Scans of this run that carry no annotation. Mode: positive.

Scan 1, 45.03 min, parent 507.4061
132.1559 | 9; 225.1529 | 10; 243.1365 | 10; 271.1467 | 7; 409.4159 | 6; 432.7069 | 5; 447.3845 | 19; 448.4005 | 13; 449.3542 | 6; 451.5312 | 8; 465.6663 | 6; 471.5344 | 5; 489.5851 | 100; 499.0068 | 7

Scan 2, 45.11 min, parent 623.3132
167.1325 | 2; 249.2525 | 3; 266.1366 | 2; 267.2094 | 55; 322.0734 | 41; 567.4982 | 4; 604.6688 | 7; 606.3031 | 100; 614.9545 | 3

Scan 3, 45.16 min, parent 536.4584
104.1067 | 26; 149.0449 | 49; 184.0735 | 8; 207.9729 | 9; 221.0849 | 12; 223.0646 | 11; 281.0512 | 95; 290.9938 | 8; 299.0619 | 100; 326.9691 | 8; 341.0180 | 13; 359.0290 | 8; 415.0374 | 66; 536.4525 | 15

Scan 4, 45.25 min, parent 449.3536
119.8778 | 7; 149.0232 | 100; 150.0269 | 76; 151.0275 | 23; 180.7901 | 8; 208.7879 | 8; 326.0699 | 8; 336.1089 | 9; 380.7911 | 8; 383.9000 | 10; 395.2548 | 10

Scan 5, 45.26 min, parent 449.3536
85.0621 | 37; 86.0889 | 19; 99.1094 | 25; 100.0406 | 17; 141.0837 | 97; 142.0932 | 76; 143.1195 | 17; 289.1522 | 42; 290.1889 | 98; 291.1709 | 100; 307.2282 | 11; 308.2396 | 41; 309.1988 | 38; 431.4628 | 15

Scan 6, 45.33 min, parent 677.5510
184.0737 | 100; 185.0772 | 28; 186.0779 | 13

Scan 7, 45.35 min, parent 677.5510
184.0276 | 100; 185.0284 | 37; 186.0143 | 13; 659.6928 | 18

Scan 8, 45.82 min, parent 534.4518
175.1368 | 11; 212.7614 | 10; 222.2529 | 12; 371.1611 | 10; 436.4863 | 12; 447.4845 | 49; 471.5117 | 14; 474.5237 | 19; 476.3913 | 12; 478.6765 | 21; 504.9172 | 10; 516.5620 | 100; 517.4443 | 55; 518.3813 | 14

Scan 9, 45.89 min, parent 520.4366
151.0984 | 4; 264.2537 | 7; 282.2404 | 4; 284.3077 | 4; 297.3221 | 6; 367.3816 | 5; 376.3032 | 8; 447.4471 | 76; 460.3753 | 10; 484.5295 | 16; 502.5105 | 59; 503.5052 | 100; 504.2091 | 5; 511.5533 | 5

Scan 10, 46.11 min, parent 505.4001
219.1706 | 10; 235.8350 | 12; 337.4030 | 9; 358.2822 | 7; 376.3852 | 9; 377.4328 | 6; 393.4749 | 11; 431.7299 | 16; 445.6742 | 13; 447.3986 | 32; 459.5620 | 9; 460.7367 | 11; 486.8027 | 13; 487.5576 | 100

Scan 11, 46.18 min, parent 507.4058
224.9810 | 10; 263.3010 | 10; 391.2625 | 8; 433.5044 | 9; 447.3012 | 20; 449.5059 | 7; 451.4343 | 9; 461.7556 | 10; 462.4795 | 19; 471.5204 | 14; 489.4161 | 100; 490.5424 | 13; 495.5647 | 10; 499.3162 | 6

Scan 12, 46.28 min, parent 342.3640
88.0945 | 31; 100.0989 | 32; 102.1304 | 22; 197.1738 | 43; 236.2246 | 31; 240.2411 | 25; 243.2462 | 23; 265.7675 | 28; 280.3272 | 31; 298.3201 | 48; 324.3867 | 100; 325.3592 | 61; 327.0204 | 24; 339.6804 | 22

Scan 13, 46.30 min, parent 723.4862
184.0932 | 42; 537.6219 | 18; 538.5990 | 100; 541.5482 | 23; 599.6462 | 40; 625.6630 | 45; 638.2429 | 13; 663.8012 | 23; 664.6448 | 54; 665.6016 | 77; 679.8015 | 15; 704.8417 | 12; 705.6989 | 30; 706.7166 | 42

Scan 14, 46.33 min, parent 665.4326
541.5909 | 2; 553.4673 | 5; 591.4720 | 13; 607.6224 | 3; 609.5649 | 38; 647.4936 | 100; 648.5524 | 5

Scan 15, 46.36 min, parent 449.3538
85.0505 | 30; 86.1058 | 14; 99.0277 | 19; 100.0760 | 9; 141.0307 | 78; 142.0636 | 53; 143.0439 | 14; 289.1274 | 44; 290.1706 | 90; 291.1540 | 100; 307.1814 | 6; 308.2291 | 17; 309.2741 | 22; 431.3826 | 12

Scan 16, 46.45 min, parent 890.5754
264.0127 | 13; 629.6581 | 18; 650.6295 | 13; 658.1531 | 17; 697.6897 | 27; 705.2620 | 14; 707.9303 | 22; 763.5986 | 14; 803.6264 | 100; 805.8897 | 27; 830.6910 | 12; 831.7154 | 21; 833.3595 | 12; 834.3075 | 13

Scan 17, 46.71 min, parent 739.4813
210.9761 | 5; 503.4430 | 27; 556.3788 | 10; 598.6183 | 10; 603.7161 | 5; 615.6353 | 9; 641.7643 | 8; 652.6731 | 4; 663.5425 | 11; 680.5795 | 100; 681.6613 | 8; 696.7407 | 4; 721.7953 | 4; 731.2216 | 7

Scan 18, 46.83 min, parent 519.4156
207.1089 | 5; 239.1754 | 10; 357.0592 | 6; 363.4065 | 9; 393.3672 | 8; 417.4862 | 8; 419.4039 | 9; 459.4771 | 7; 461.4648 | 6; 463.3677 | 56; 473.3190 | 10; 501.5138 | 100; 502.5213 | 8; 511.3959 | 22

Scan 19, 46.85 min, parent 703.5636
183.9928 | 100; 184.9904 | 26; 186.0608 | 11; 645.2565 | 2; 685.6709 | 13; 686.5952 | 2

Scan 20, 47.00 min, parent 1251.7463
884.8382 | 35; 885.8071 | 100; 886.8136 | 40; 1047.1271 | 15; 1047.8959 | 70; 1048.8802 | 36

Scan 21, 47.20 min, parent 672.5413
459.4393 | 6; 492.5695 | 11; 493.2561 | 3; 510.6084 | 5; 512.4156 | 3; 541.8616 | 3; 556.6260 | 2; 613.4131 | 2; 614.7310 | 5; 637.6442 | 7; 641.7597 | 5; 653.9740 | 11; 654.7936 | 100; 655.6468 | 19

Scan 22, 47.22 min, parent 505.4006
121.1049 | 30; 265.2873 | 59; 277.2229 | 34; 297.2628 | 32; 379.2659 | 52; 420.4185 | 45; 428.4311 | 35; 445.2266 | 49; 447.4062 | 93; 461.9301 | 66; 486.8018 | 52; 488.8024 | 100; 496.3599 | 33; 497.0556 | 92

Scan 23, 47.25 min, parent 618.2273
373.4245 | 10; 485.4441 | 19; 528.8087 | 9; 530.4969 | 12; 544.6689 | 13; 558.6520 | 19; 559.6960 | 20; 560.5333 | 12; 573.0647 | 12; 573.7226 | 10; 582.7216 | 24; 599.5129 | 68; 600.5425 | 100; 601.3806 | 49

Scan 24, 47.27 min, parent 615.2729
239.1744 | 36; 240.2670 | 12; 241.2625 | 12; 340.0795 | 6; 341.1169 | 7; 342.0320 | 21; 596.5338 | 8; 597.7178 | 39; 598.3503 | 100

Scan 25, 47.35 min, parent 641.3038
283.2499 | 21; 353.3473 | 14; 399.4255 | 10; 495.6789 | 8; 515.6041 | 11; 517.5901 | 100; 567.6341 | 9; 581.6518 | 29; 585.4951 | 50; 595.8641 | 13; 596.5150 | 27; 597.2872 | 11; 623.4878 | 78; 624.7513 | 37

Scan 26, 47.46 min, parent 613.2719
221.2651 | 2; 239.2266 | 40; 340.0157 | 25; 594.5590 | 3; 596.2118 | 100

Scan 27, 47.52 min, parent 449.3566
85.0330 | 23; 99.1341 | 20; 100.1343 | 9; 141.1061 | 63; 142.1130 | 48; 143.0951 | 15; 148.9809 | 13; 149.9897 | 14; 289.2661 | 36; 290.2210 | 81; 291.1964 | 100; 308.2281 | 15; 309.2305 | 26; 430.1371 | 30

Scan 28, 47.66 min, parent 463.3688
99.0820 | 44; 100.0495 | 36; 141.1618 | 63; 142.0950 | 61; 155.0901 | 37; 290.2248 | 69; 291.2765 | 71; 304.2895 | 50; 305.2659 | 73; 308.2140 | 47; 309.2840 | 47; 323.3105 | 50; 445.4475 | 100; 446.3180 | 39

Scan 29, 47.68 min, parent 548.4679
362.3379 | 18; 407.2628 | 11; 417.9391 | 14; 493.3130 | 58; 502.5514 | 17; 503.5175 | 19; 512.5771 | 14; 513.3953 | 20; 518.7288 | 10; 528.1570 | 12; 530.4703 | 100; 531.5144 | 50; 537.1821 | 11; 540.0649 | 50

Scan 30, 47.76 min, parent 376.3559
135.0289 | 11; 159.0270 | 12; 202.1483 | 10; 257.1433 | 14; 293.2525 | 28; 294.2028 | 10; 313.2292 | 17; 316.2436 | 31; 319.3742 | 17; 335.3754 | 13; 341.2765 | 26; 358.4141 | 100; 359.3726 | 58; 361.3716 | 16

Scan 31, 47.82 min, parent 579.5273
237.2454 | 28; 238.1272 | 24; 239.2328 | 40; 240.2642 | 46; 247.2032 | 18; 248.2495 | 28; 265.2834 | 85; 266.2876 | 100; 267.2314 | 37; 504.5659 | 24; 519.4152 | 16; 561.5872 | 69; 562.4736 | 23; 570.7780 | 26

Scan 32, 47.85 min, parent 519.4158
295.2997 | 6; 311.3233 | 5; 312.9717 | 5; 337.2856 | 5; 432.4191 | 5; 459.3237 | 14; 461.4955 | 13; 463.3600 | 6; 473.5386 | 6; 475.4767 | 5; 483.7846 | 7; 491.5990 | 5; 501.5652 | 100; 502.5240 | 19

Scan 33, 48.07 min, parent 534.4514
312.3061 | 11; 447.4097 | 13; 460.2574 | 10; 461.4455 | 21; 475.4201 | 8; 476.4206 | 10; 488.4678 | 10; 492.3380 | 13; 498.5126 | 12; 504.8145 | 9; 516.5893 | 100; 517.3932 | 35; 522.8376 | 11; 525.7357 | 27

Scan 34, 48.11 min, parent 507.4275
461.5404 | 18; 462.4733 | 100; 489.5277 | 12

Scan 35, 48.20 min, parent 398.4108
107.9929 | 38; 157.1751 | 29; 197.2247 | 38; 304.3303 | 29; 322.2290 | 29; 350.2420 | 33; 353.3075 | 38; 368.3894 | 95; 375.3997 | 38; 380.3896 | 100

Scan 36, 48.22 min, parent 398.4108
199.1407 | 13; 225.2738 | 5; 239.0565 | 6; 242.2264 | 10; 299.2145 | 100; 309.3683 | 5; 321.2505 | 7; 335.1154 | 6; 338.2333 | 18; 340.6564 | 6; 352.3110 | 6; 370.7515 | 6; 380.3290 | 87; 381.4176 | 64

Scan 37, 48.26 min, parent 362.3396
110.0550 | 19; 147.1494 | 14; 199.1304 | 13; 218.1925 | 13; 250.1996 | 27; 251.1855 | 16; 270.2312 | 19; 282.3235 | 13; 295.3213 | 23; 300.3051 | 13; 307.2166 | 52; 316.3095 | 21; 344.3820 | 100; 345.2603 | 15

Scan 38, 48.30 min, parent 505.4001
130.1221 | 29; 229.2102 | 29; 311.3481 | 37; 377.3922 | 28; 417.5070 | 31; 445.4351 | 63; 447.5007 | 69; 449.4234 | 68; 460.5148 | 34; 477.9137 | 29; 486.5265 | 42; 488.5300 | 100; 496.7662 | 82; 497.5636 | 47

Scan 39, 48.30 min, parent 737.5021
106.1102 | 5; 132.1446 | 5; 158.9045 | 5; 169.9256 | 6; 184.0735 | 100; 185.0774 | 12; 223.2025 | 5; 237.9702 | 5; 328.2792 | 5; 377.3097 | 5; 470.5240 | 5; 552.5142 | 11; 596.4725 | 22; 657.5991 | 6

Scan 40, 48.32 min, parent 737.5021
184.0781 | 23; 445.4480 | 4; 551.6835 | 13; 552.7090 | 99; 553.5601 | 5; 595.6962 | 15; 596.6096 | 100; 639.6032 | 19; 678.6478 | 5; 679.6389 | 8; 691.6475 | 7; 718.7799 | 5; 719.7162 | 18; 720.6658 | 4

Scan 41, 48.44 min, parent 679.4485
183.9861 | 15; 184.9942 | 3; 551.3664 | 3; 567.3774 | 21; 607.4314 | 5; 623.4401 | 100

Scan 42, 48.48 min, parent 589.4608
251.2780 | 9; 265.2984 | 12; 327.3447 | 14; 339.2910 | 13; 341.3625 | 19; 367.2913 | 7; 489.4271 | 6; 529.4125 | 14; 531.3506 | 100; 533.2839 | 11; 543.5115 | 11; 553.6060 | 7; 571.5467 | 93; 572.3655 | 17

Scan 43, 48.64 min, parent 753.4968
183.9963 | 100; 185.2171 | 11; 393.3762 | 16; 570.3651 | 13; 582.4863 | 11; 647.6172 | 18; 666.5692 | 11; 677.5863 | 12; 693.7159 | 40; 694.5646 | 49; 695.5552 | 41; 705.5110 | 13; 735.7765 | 47; 736.6545 | 29

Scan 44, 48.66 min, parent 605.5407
135.1327 | 9; 247.2397 | 21; 248.2276 | 14; 249.2123 | 9; 265.3102 | 77; 266.2012 | 100; 267.2625 | 33; 321.2893 | 18; 322.3828 | 17; 530.5410 | 12; 531.6655 | 23; 545.5076 | 8; 547.5125 | 9; 587.4928 | 30

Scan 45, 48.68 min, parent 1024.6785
264.3238 | 10; 520.5807 | 61; 538.6641 | 10; 682.7753 | 13; 700.7277 | 3; 844.7610 | 21; 862.7477 | 12; 1006.8101 | 100; 1007.5132 | 7

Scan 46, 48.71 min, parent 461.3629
83.0778 | 5; 85.0475 | 36; 99.0577 | 38; 113.0837 | 11; 141.0847 | 73; 148.9896 | 11; 155.0747 | 65; 289.1289 | 100; 303.1280 | 90; 307.2209 | 39; 321.2263 | 30; 443.5041 | 3

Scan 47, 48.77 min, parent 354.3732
103.0607 | 100; 137.1829 | 8; 175.1213 | 52; 194.2198 | 4; 234.2934 | 6; 256.2865 | 10; 267.0943 | 23; 294.3117 | 8; 297.1278 | 6; 300.1144 | 14; 309.2260 | 7; 312.0840 | 13; 336.3712 | 51; 337.3697 | 53

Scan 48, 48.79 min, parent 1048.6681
884.7897 | 17; 885.7814 | 100; 886.7705 | 52; 887.8123 | 5

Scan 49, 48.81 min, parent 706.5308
184.0245 | 100; 185.0262 | 25; 186.0054 | 13; 340.1052 | 2; 688.7560 | 3; 689.7269 | 2

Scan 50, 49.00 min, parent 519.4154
329.3897 | 4; 356.3040 | 5; 357.3927 | 6; 358.3981 | 7; 399.1851 | 3; 432.6734 | 6; 459.6654 | 4; 461.4999 | 9; 473.5774 | 5; 474.6971 | 3; 483.5675 | 6; 500.5749 | 9; 501.5447 | 100; 502.6056 | 6

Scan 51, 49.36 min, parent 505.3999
137.1311 | 7; 179.8027 | 5; 221.1281 | 5; 361.3595 | 8; 365.3961 | 5; 445.3321 | 11; 447.3969 | 21; 469.4917 | 8; 473.5091 | 6; 486.5406 | 6; 487.5237 | 100; 488.3734 | 23; 489.0637 | 12; 497.1925 | 20

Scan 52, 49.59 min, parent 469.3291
267.1646 | 5; 329.1946 | 64; 330.3014 | 15; 363.3282 | 5; 408.7049 | 5; 409.5036 | 12; 411.3377 | 9; 427.4574 | 9; 433.4255 | 4; 437.5329 | 7; 450.7564 | 40; 451.4759 | 72; 452.5255 | 100; 461.4949 | 4

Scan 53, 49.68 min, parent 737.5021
184.0737 | 20; 185.0766 | 3; 299.1429 | 7; 317.1542 | 2; 327.1747 | 15; 345.1857 | 5; 473.1739 | 2; 549.3120 | 2; 552.5099 | 4; 554.4883 | 3; 605.3803 | 6; 639.4407 | 100; 661.4394 | 5

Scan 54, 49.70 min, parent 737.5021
184.1022 | 6; 551.8979 | 6; 552.6310 | 41; 578.7399 | 3; 639.5873 | 100; 677.7004 | 2; 678.7545 | 3; 679.6968 | 21; 719.7582 | 3

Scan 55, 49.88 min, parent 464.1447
149.0450 | 29; 151.0417 | 9; 167.0564 | 5; 223.0623 | 3; 225.0533 | 5; 227.0403 | 4; 326.9878 | 5; 341.0174 | 15; 342.0186 | 17; 343.0159 | 88; 359.0284 | 18; 360.0291 | 17; 361.0265 | 100; 431.0868 | 30

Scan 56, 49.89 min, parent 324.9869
124.1577 | 16; 127.0099 | 12; 138.0020 | 17; 141.9834 | 12; 157.1528 | 19; 198.1468 | 13; 205.9228 | 19; 209.1944 | 46; 210.2098 | 14; 228.2786 | 17; 283.1866 | 29; 289.2634 | 42; 307.3211 | 100; 308.2672 | 17

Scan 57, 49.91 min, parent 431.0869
341.0712 | 31; 342.0784 | 62; 343.0395 | 100; 359.0508 | 8; 360.0614 | 18; 361.0249 | 30

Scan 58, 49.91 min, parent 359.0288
106.9650 | 65; 196.1440 | 66; 229.0000 | 52; 229.0837 | 58; 278.0148 | 68; 341.0034 | 100

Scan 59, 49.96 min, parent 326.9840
310.9632 | 1; 311.9601 | 1; 326.9850 | 100

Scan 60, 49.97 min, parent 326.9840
84.0986 | 4; 133.0636 | 7; 138.1163 | 4; 177.0454 | 8; 184.2242 | 4; 243.0435 | 5; 249.1861 | 9; 251.0176 | 100; 267.0576 | 9; 281.2291 | 4; 284.2751 | 4; 298.7962 | 4; 308.1789 | 5; 309.2788 | 27

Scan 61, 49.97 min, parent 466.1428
149.0453 | 20; 150.0439 | 6; 151.0414 | 20; 254.2899 | 5; 324.9734 | 5; 341.0054 | 5; 343.0146 | 45; 344.0160 | 29; 345.0137 | 93; 361.0264 | 48; 362.0269 | 29; 363.0241 | 100; 377.2051 | 5; 433.0869 | 41

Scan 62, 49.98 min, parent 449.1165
149.0450 | 28; 150.0440 | 6; 151.0417 | 33; 169.0529 | 5; 227.0405 | 10; 324.9684 | 6; 328.9803 | 8; 341.9973 | 5; 343.0155 | 40; 344.0168 | 23; 345.0141 | 81; 361.0268 | 45; 362.0270 | 25; 363.0240 | 100

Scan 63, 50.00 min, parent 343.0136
240.2809 | 4; 324.9457 | 5; 326.0508 | 77; 327.0330 | 100; 327.9732 | 6; 329.2187 | 8

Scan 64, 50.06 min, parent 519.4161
179.1299 | 6; 221.2564 | 4; 359.3707 | 6; 449.6637 | 6; 459.4112 | 10; 461.5327 | 16; 473.5084 | 11; 474.4716 | 12; 477.2532 | 6; 483.6766 | 8; 501.4770 | 100; 502.4922 | 20; 503.2742 | 5; 511.1261 | 7

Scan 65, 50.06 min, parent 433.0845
98.9840 | 10; 149.0452 | 42; 150.0440 | 12; 151.0419 | 42; 328.9823 | 8; 342.0183 | 12; 343.0161 | 54; 344.0161 | 61; 345.0143 | 94; 360.0295 | 10; 361.0268 | 60; 362.0272 | 65; 363.0243 | 100; 433.0863 | 14

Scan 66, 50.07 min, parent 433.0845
127.0049 | 8; 141.0092 | 11; 149.0498 | 5; 275.1118 | 12; 289.1454 | 11; 342.1150 | 12; 343.0341 | 55; 344.0453 | 70; 345.0240 | 100; 361.0796 | 16; 362.0398 | 19; 363.0117 | 27; 414.4409 | 19; 415.3985 | 21

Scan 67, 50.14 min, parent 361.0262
111.0231 | 22; 132.1763 | 8; 181.1760 | 6; 207.1267 | 7; 230.2247 | 27; 233.2597 | 10; 252.0895 | 9; 259.1904 | 17; 269.2830 | 44; 281.2540 | 11; 300.1743 | 6; 303.3409 | 10; 308.2383 | 7; 343.3396 | 100

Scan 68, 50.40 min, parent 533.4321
271.1889 | 3; 434.4627 | 4; 446.5460 | 5; 457.3779 | 6; 473.6534 | 11; 475.5387 | 16; 477.5639 | 4; 487.5666 | 4; 491.5719 | 7; 497.7025 | 3; 502.7597 | 3; 515.5272 | 100; 516.5020 | 13; 525.0002 | 4

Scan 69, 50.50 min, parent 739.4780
184.0625 | 3; 597.7185 | 11; 598.6127 | 100; 641.5266 | 13; 647.6443 | 3; 721.5370 | 5; 722.4572 | 13

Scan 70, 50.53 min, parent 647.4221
479.2349 | 12; 535.2980 | 72; 591.3607 | 100; 647.4230 | 66

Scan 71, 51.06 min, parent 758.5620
184.0100 | 100; 185.0121 | 19; 186.0902 | 11; 503.2092 | 2; 604.7292 | 8; 699.6299 | 3; 740.7685 | 4; 741.8124 | 3

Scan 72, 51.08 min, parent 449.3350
86.0915 | 11; 141.0308 | 68; 142.0695 | 52; 143.0706 | 14; 150.9323 | 8; 289.3308 | 40; 290.1791 | 73; 291.1562 | 83; 307.2821 | 16; 308.2148 | 27; 309.2839 | 35; 431.4132 | 100; 432.4299 | 7; 433.0940 | 24

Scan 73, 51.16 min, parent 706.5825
125.0001 | 3; 184.0735 | 100; 185.0771 | 29; 186.0778 | 18; 187.0815 | 2

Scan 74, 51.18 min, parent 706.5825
183.9903 | 100; 185.0229 | 34; 186.0106 | 26; 187.0224 | 3; 687.8252 | 5; 688.7038 | 15

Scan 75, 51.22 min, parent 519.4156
143.1248 | 2; 193.1408 | 3; 249.0967 | 3; 405.4624 | 3; 407.3800 | 2; 459.4830 | 8; 461.4769 | 8; 463.5133 | 5; 474.5458 | 4; 487.5869 | 3; 500.8187 | 6; 501.6003 | 100; 502.5758 | 8; 511.1125 | 5

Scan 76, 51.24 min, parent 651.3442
277.2898 | 12; 295.2977 | 97; 322.0498 | 48; 632.3181 | 4; 633.0685 | 3; 634.3229 | 100

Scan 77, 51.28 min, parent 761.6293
183.9978 | 100; 184.9929 | 16; 576.6299 | 11; 620.6700 | 12; 702.6322 | 4; 703.6857 | 6; 718.6194 | 13; 719.5674 | 2; 743.1353 | 3; 743.8820 | 6

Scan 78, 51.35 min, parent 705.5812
184.0728 | 100; 185.0531 | 25; 186.0509 | 7; 686.6660 | 8; 687.7319 | 10

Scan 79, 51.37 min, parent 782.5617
183.9716 | 100; 184.9913 | 18; 185.9672 | 4; 599.6370 | 3; 722.5979 | 3; 723.5765 | 14

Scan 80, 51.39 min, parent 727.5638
146.9820 | 26; 147.9855 | 2; 504.5055 | 4; 522.5137 | 3; 542.4916 | 16; 543.4952 | 59; 544.4977 | 100; 667.4877 | 14; 668.4907 | 35; 727.5626 | 2

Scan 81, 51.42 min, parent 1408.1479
685.7118 | 3; 686.6897 | 3; 703.7119 | 94; 704.6628 | 100; 705.6368 | 18; 717.6793 | 3; 718.6853 | 4; 886.7205 | 56; 887.7334 | 73; 888.7240 | 15

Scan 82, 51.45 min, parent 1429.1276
542.6003 | 20; 543.5720 | 7; 666.6070 | 37; 667.5945 | 13; 725.6539 | 100; 726.6285 | 39

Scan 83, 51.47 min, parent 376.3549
135.1195 | 20; 147.0732 | 15; 151.1036 | 20; 183.8915 | 25; 255.3092 | 15; 266.2513 | 14; 293.1915 | 18; 316.0853 | 17; 340.2254 | 15; 341.2396 | 24; 357.7319 | 32; 358.4375 | 100; 359.3880 | 67; 360.2947 | 16

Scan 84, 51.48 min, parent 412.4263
95.0852 | 5; 97.1012 | 2; 171.0056 | 11; 184.0743 | 4; 189.0161 | 18; 204.1127 | 2; 244.2423 | 2; 300.3266 | 14; 301.1408 | 100; 324.3623 | 6; 366.4086 | 16; 370.3680 | 26; 394.4059 | 12

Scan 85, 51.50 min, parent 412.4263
213.1038 | 3; 279.2095 | 4; 300.8868 | 45; 352.3980 | 17; 354.2866 | 6; 355.4027 | 3; 370.3857 | 86; 374.4129 | 5; 377.3470 | 5; 384.4038 | 100; 394.4149 | 96; 395.4101 | 31; 403.7270 | 7; 404.4154 | 5

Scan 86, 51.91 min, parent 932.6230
287.0292 | 100; 484.7217 | 15; 560.5566 | 16; 592.1762 | 13; 606.5419 | 19; 655.7817 | 20; 732.9393 | 16; 746.8029 | 15; 769.3879 | 17; 770.5743 | 26; 857.8008 | 13; 873.7010 | 26; 914.8958 | 18; 915.7444 | 31

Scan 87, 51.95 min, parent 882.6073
184.0597 | 100; 184.9048 | 23; 688.2587 | 30; 707.1426 | 26; 725.9669 | 42; 751.7408 | 25; 764.9896 | 30; 795.6296 | 72; 806.7331 | 33; 819.8558 | 32; 820.7015 | 24; 822.8684 | 46; 823.8680 | 68; 836.8787 | 25

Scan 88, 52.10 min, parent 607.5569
247.2859 | 16; 248.2465 | 22; 249.2327 | 13; 265.2039 | 70; 266.2303 | 100; 267.2284 | 53; 268.3276 | 23; 322.3605 | 16; 532.6562 | 13; 533.5934 | 15; 549.5822 | 23; 551.5275 | 34; 589.6414 | 39; 590.7386 | 16

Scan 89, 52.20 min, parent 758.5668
183.9784 | 100; 184.9528 | 28; 185.9377 | 10; 520.5759 | 4; 538.5604 | 6; 604.7286 | 3; 682.5872 | 42; 699.7601 | 6; 700.6181 | 25; 740.8521 | 3

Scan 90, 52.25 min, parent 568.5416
309.3210 | 7; 428.2972 | 14; 507.7547 | 6; 508.5362 | 9; 510.5501 | 38; 511.4771 | 11; 512.4382 | 15; 513.5267 | 12; 523.5178 | 100; 532.8038 | 6; 533.5894 | 18; 550.6313 | 87; 551.6379 | 93; 559.8778 | 8

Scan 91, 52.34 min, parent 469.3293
217.2037 | 6; 267.2643 | 5; 329.2203 | 100; 330.2726 | 9; 337.4043 | 5; 395.3565 | 7; 399.4618 | 5; 409.3911 | 22; 424.4285 | 5; 425.4387 | 11; 433.3560 | 14; 437.2968 | 6; 451.4576 | 89; 452.4206 | 82

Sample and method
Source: Homo sapiens
Acquired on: LTQ Orbitrap Velos
Treatment: icMERS-CoV infection
Material: primary lung fibroblasts
Time: 24 h
Method: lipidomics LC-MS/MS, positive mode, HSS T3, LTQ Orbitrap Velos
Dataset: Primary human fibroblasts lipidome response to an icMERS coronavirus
